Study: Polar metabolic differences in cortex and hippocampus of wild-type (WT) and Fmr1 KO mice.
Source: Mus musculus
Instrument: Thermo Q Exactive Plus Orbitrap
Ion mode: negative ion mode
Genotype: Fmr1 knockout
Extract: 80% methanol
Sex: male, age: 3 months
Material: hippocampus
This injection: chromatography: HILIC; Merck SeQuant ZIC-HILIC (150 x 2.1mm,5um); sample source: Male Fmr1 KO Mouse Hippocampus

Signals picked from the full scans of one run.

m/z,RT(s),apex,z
630.121,504,1.2e5,1
308.032,504,3.3e4,-
665.069,504,3.2e4,-
145.067,505,3.3e5,-
375.038,505,2.6e5,1
365.135,505,2.5e5,-
522.088,505,2.4e5,1
108.011,505,1.6e5,-
163.999,505,1.4e5,-
234.991,505,1.3e5,-
94.037,505,1.2e5,-
187.108,505,7.2e4,-
145.086,505,5.8e4,-
356.976,505,5.4e4,-
270.992,505,3.9e4,-
357.027,505,8.5e4,-
374.053,505,7.0e4,-
292.046,505,4.4e4,-
71.012,506,2.2e5,-
99.044,506,1.6e5,-
113.034,506,1.1e5,-
390.048,506,7.3e4,-
273.042,506,6.3e4,-
337.079,506,5.6e4,-
223.028,506,4.7e4,-
417.061,506,3.8e4,-
371.083,506,3.7e4,-
378.073,506,8.3e4,-
367.052,506,7.8e4,-
116.070,508,2.8e5,-
80.964,508,2.4e5,-
150.022,508,1.8e5,-
189.003,508,1.8e5,-
126.030,508,1.3e5,-
131.034,508,1.3e5,-
174.998,508,1.1e5,-
163.986,508,7.5e4,-
250.020,508,7.2e4,-
103.039,508,4.8e4,-
257.176,508,4.7e4,-
436.024,508,4.3e4,-
319.048,508,4.1e4,-
249.149,508,4.1e4,-
227.129,508,3.9e4,-
628.062,508,3.6e4,-
78.958,509,2.8e5,-
251.025,509,1.2e5,-
182.045,509,1.1e5,-
521.034,509,8.7e4,-
97.149,509,8.5e4,-
335.095,509,7.3e4,-
373.022,509,4.8e4,-
599.194,509,4.4e4,-
393.013,509,4.4e4,-
286.978,509,1.1e5,-
646.049,509,3.1e4,-
167.996,510,2.4e5,-
396.006,510,1.3e5,1
751.079,510,8.5e4,-
549.062,510,6.0e4,-
396.018,510,4.8e4,-
317.285,510,3.8e4,-
343.076,510,3.7e4,-
668.056,511,5.5e4,-
127.002,512,2.1e5,-
874.097,512,1.8e5,-
375.002,512,1.3e5,1
543.042,512,1.1e5,1
365.036,512,6.8e4,-
411.984,512,6.0e4,-
418.027,512,5.1e4,-
288.975,512,4.9e4,-
252.021,512,4.2e4,-
242.220,512,4.1e4,-
681.121,512,6.0e4,-
376.031,512,5.6e4,-
447.023,512,2.9e4,-
437.020,513,1.4e5,-
196.028,513,1.1e5,-
273.000,513,9.4e4,-
682.118,513,8.5e4,1
220.146,513,4.9e4,-
328.047,513,4.3e4,-
350.114,513,3.9e4,-
308.023,513,3.8e4,-
233.191,514,4.8e4,-
201.021,515,2.8e5,-
175.099,515,2.6e5,-
175.008,515,2.0e5,-
131.034,515,1.4e5,-
322.021,515,1.3e5,-
278.002,515,1.0e5,-
556.106,515,9.6e4,1
483.106,515,8.5e4,1
162.957,515,5.9e4,-
241.181,515,5.0e4,-
306.048,515,4.5e4,-
425.054,515,4.4e4,-
90.026,516,2.8e5,-
174.114,516,2.0e5,-
228.205,516,7.7e4,-
220.178,516,4.4e4,-
398.002,516,3.9e4,-
431.060,516,3.4e4,-
96.976,517,1.3e5,-
185.081,517,1.1e5,-
304.061,517,4.5e4,-
356.059,517,4.0e4,-
124.051,519,2.1e5,-
174.027,519,1.9e5,-
175.099,519,1.0e5,-
228.099,519,9.0e4,-
204.051,519,8.4e4,-
159.102,519,6.4e4,-
310.078,519,5.6e4,-
220.147,519,4.8e4,-
270.216,519,4.8e4,-
254.221,519,4.1e4,-
548.045,519,3.4e4,-
242.078,519,3.2e4,-
115.039,520,8.8e4,-
160.006,520,7.9e4,-
250.145,520,4.4e4,-
393.048,520,3.7e4,-
306.062,521,2.0e5,-
391.033,521,9.8e4,-
431.122,521,3.4e4,-
306.053,522,1.1e5,-
84.044,522,7.7e4,-
341.109,522,7.7e4,-
309.084,522,7.2e4,-
321.025,522,6.3e4,-
228.064,522,6.3e4,-
264.109,522,6.1e4,-
397.130,522,5.7e4,-
235.170,522,5.2e4,-
238.127,522,3.8e4,-
423.030,522,7.2e4,-
358.058,523,1.0e5,-
76.519,523,8.6e4,-
490.094,523,6.7e4,-
339.063,523,5.4e4,-
301.967,523,4.5e4,-
293.043,523,1.0e5,-
145.051,525,2.0e5,-
273.093,525,1.8e5,1
382.101,525,1.7e5,-
357.063,525,5.9e4,-
176.040,525,5.8e4,-
615.159,525,5.5e4,-
288.066,525,3.1e5,1
482.122,525,6.9e4,-
328.046,525,3.2e4,-
174.022,526,3.0e5,-
254.078,526,1.8e5,-
168.042,526,1.2e5,-
87.044,526,8.5e4,-
82.028,526,6.9e4,-
321.037,526,1.4e5,-
306.095,527,2.4e5,-
299.056,527,2.0e5,-
614.158,527,1.4e5,-
114.055,527,1.3e5,-
307.114,527,1.1e5,-
453.073,527,1.1e5,-
129.055,527,1.0e5,-
262.087,527,7.1e4,-
557.081,527,6.7e4,-
306.248,527,5.1e4,-
293.030,527,5.1e4,-
475.098,527,3.9e4,-
489.143,528,6.7e4,-
306.111,528,5.5e4,-
390.081,528,5.1e4,-
330.064,528,4.2e4,-
306.116,528,3.3e4,-
481.101,528,3.0e4,-
383.104,528,3.0e4,-
328.059,529,2.1e5,-
130.045,529,1.8e5,-
122.984,529,1.6e5,-
97.149,529,1.2e5,-
72.008,529,9.8e4,-
613.161,529,8.6e4,-
260.089,529,5.9e4,-
306.042,529,4.8e4,-
130.055,530,1.9e5,-
344.080,530,7.6e4,-
306.048,530,6.4e4,-
238.127,530,6.3e4,-
221.154,530,6.2e4,-
267.197,530,5.3e4,-
664.191,530,4.9e4,-
306.253,530,3.3e4,-
357.107,532,1.3e5,-
95.960,532,1.1e5,-
228.064,532,6.7e4,-
305.905,532,3.4e4,-
70.028,533,1.7e5,-
315.081,533,1.5e5,1
329.112,533,1.3e5,-
521.132,533,1.3e5,-
286.061,533,7.2e4,-
196.022,534,3.0e5,-
96.992,534,2.8e5,-
146.102,534,1.3e5,-
131.047,534,1.1e5,-
315.069,534,1.1e5,1
532.155,534,9.6e4,1
250.093,534,6.2e4,-
411.078,534,6.1e4,-
595.043,534,6.1e4,-
285.270,534,5.9e4,-
336.999,534,5.7e4,-
389.097,534,4.9e4,-
503.108,534,4.3e4,-
357.134,534,4.1e4,-
397.115,535,4.4e4,-
343.076,536,2.1e5,-
572.163,536,7.7e4,-
371.059,536,7.0e4,-
243.075,536,6.6e4,-
229.998,536,5.8e4,-
362.999,536,5.8e4,-
522.132,536,5.3e4,-
372.074,536,4.2e4,-
335.003,536,8.3e4,-
132.054,537,1.8e5,-
166.028,537,1.5e5,-
343.064,537,9.6e4,1
468.129,537,6.5e4,1
498.044,537,4.8e4,-
558.109,538,3.3e4,-
386.063,538,3.2e4,-
371.071,539,3.1e5,-
129.091,539,3.0e5,-
147.042,539,2.5e5,-
130.055,539,1.9e5,-
478.090,539,1.8e5,-
301.065,539,1.6e5,-
662.149,539,1.5e5,-
343.091,539,7.2e4,1
247.094,539,6.9e4,-
84.044,539,6.0e4,-
302.055,539,5.0e4,-
348.059,539,3.8e4,-
247.039,539,1.4e5,-
290.968,539,7.1e4,-
387.045,539,4.1e4,-
558.020,539,3.3e4,-
331.047,539,3.0e4,-
131.081,540,2.4e5,-
186.025,540,1.8e5,-
146.027,540,1.6e5,-
72.008,540,1.1e5,-
176.040,540,1.1e5,-
267.072,540,9.5e4,-
131.034,540,9.3e4,-
130.035,540,7.0e4,-
337.078,540,6.7e4,-
354.027,540,5.2e4,-
130.098,540,5.2e4,-
413.081,540,4.7e4,-
243.062,540,4.6e4,-
551.037,540,3.8e4,-
379.089,540,3.8e4,-
363.033,540,3.6e4,-
132.034,542,2.0e5,-
240.118,542,1.7e5,-
634.153,542,1.5e5,1
126.030,542,1.2e5,-
272.054,542,5.5e4,-
334.126,542,1.4e5,1
663.152,542,3.5e4,1
71.012,543,2.5e5,-
536.096,543,1.5e5,-
80.964,543,1.0e5,-
96.976,543,7.9e4,-
132.078,543,7.4e4,-
462.102,543,6.5e4,-
630.112,543,6.1e4,-
96.008,543,6.0e4,-
561.071,543,3.9e4,-
220.178,543,3.7e4,-
470.069,543,3.4e4,-
612.115,543,3.2e4,-
329.060,543,2.0e5,-
329.048,543,4.2e4,-
74.992,544,7.9e4,-
404.060,544,7.8e4,-
220.146,544,5.3e4,-
598.037,544,3.9e4,-
402.029,544,3.9e4,-
405.044,544,3.3e4,-
623.053,545,5.3e4,-
174.062,546,2.9e5,-
580.122,546,1.7e5,1
224.023,546,1.6e5,-
320.987,546,1.4e5,-
174.067,546,1.3e5,-
504.000,546,1.3e5,1
429.030,546,1.2e5,-
98.023,546,1.1e5,-
504.078,546,1.0e5,1
271.228,546,3.6e4,-
240.112,546,3.6e4,-
236.077,546,3.2e4,-
460.992,546,3.2e4,-
241.120,546,3.0e4,-
581.028,546,5.3e4,1
620.138,547,2.4e5,1
466.002,547,8.6e4,1
853.052,547,6.5e4,-
127.050,547,6.0e4,-
267.197,547,4.1e4,-
262.226,547,3.8e4,-
678.023,547,3.5e4,-
447.991,547,1.4e5,1
425.992,547,7.4e4,-
270.968,547,4.4e4,-
459.032,547,4.3e4,-
430.031,547,2.9e4,-
186.040,549,3.0e5,-
445.052,549,2.9e5,1
495.043,549,2.5e5,1
132.024,549,2.0e5,-
343.020,549,1.5e5,-
133.026,549,1.4e5,-
401.025,549,1.1e5,-
142.050,549,1.0e5,-
564.133,549,9.9e4,-
581.044,549,5.2e4,-
290.088,549,5.1e4,-
326.026,549,4.6e4,-
306.989,549,4.2e4,-
370.054,549,4.1e4,-
513.122,549,3.3e4,-
503.058,549,1.8e5,1
304.044,549,9.2e4,-
322.983,549,5.5e4,-
362.050,549,3.2e4,-
364.950,549,2.9e4,-
341.004,550,3.2e5,-
287.050,550,2.7e5,1
132.034,550,2.5e5,-
248.984,550,1.2e5,-
212.962,550,1.2e5,-
553.048,550,1.2e5,1
448.005,550,7.3e4,-
187.987,550,7.3e4,-
498.077,550,6.6e4,-
273.053,550,6.4e4,-
112.984,550,6.4e4,-
326.961,550,6.3e4,-
684.052,550,5.2e4,1
308.099,550,4.3e4,-
341.109,550,4.1e4,-
555.010,550,3.5e4,-
223.028,550,3.4e4,-
614.979,550,3.1e4,-
298.069,550,2.9e4,-
205.960,551,1.5e5,-
302.028,551,1.1e5,-
111.019,551,7.2e4,-
169.985,551,6.6e4,-
207.955,551,6.6e4,-
416.027,551,5.9e4,-
91.027,551,5.7e4,-
247.049,551,5.0e4,-
750.059,551,4.3e4,-
448.043,551,4.2e4,-
93.016,551,3.9e4,-
428.056,551,3.9e4,-
656.042,551,3.4e4,-
384.031,551,2.9e4,-
614.144,552,2.2e5,-
547.084,552,1.6e5,1
287.037,552,9.3e4,-
400.971,552,7.6e4,-
268.086,552,3.7e4,-
303.023,552,3.1e4,-
531.050,552,3.0e4,-
458.977,552,3.0e4,-
401.006,553,1.5e5,1
109.039,553,1.2e5,-
230.022,553,8.3e4,-
132.037,553,5.1e4,-
131.980,553,4.7e4,-
135.044,553,4.2e4,-
261.038,553,4.1e4,-
220.178,553,3.7e4,-
481.060,553,3.6e4,-
125.096,553,3.0e4,-
116.079,553,3.0e4,-
324.011,553,4.5e4,-
494.047,553,3.0e4,-
324.945,554,2.2e5,1
552.994,554,1.2e5,1
429.058,554,1.2e5,-
210.028,554,7.0e4,-
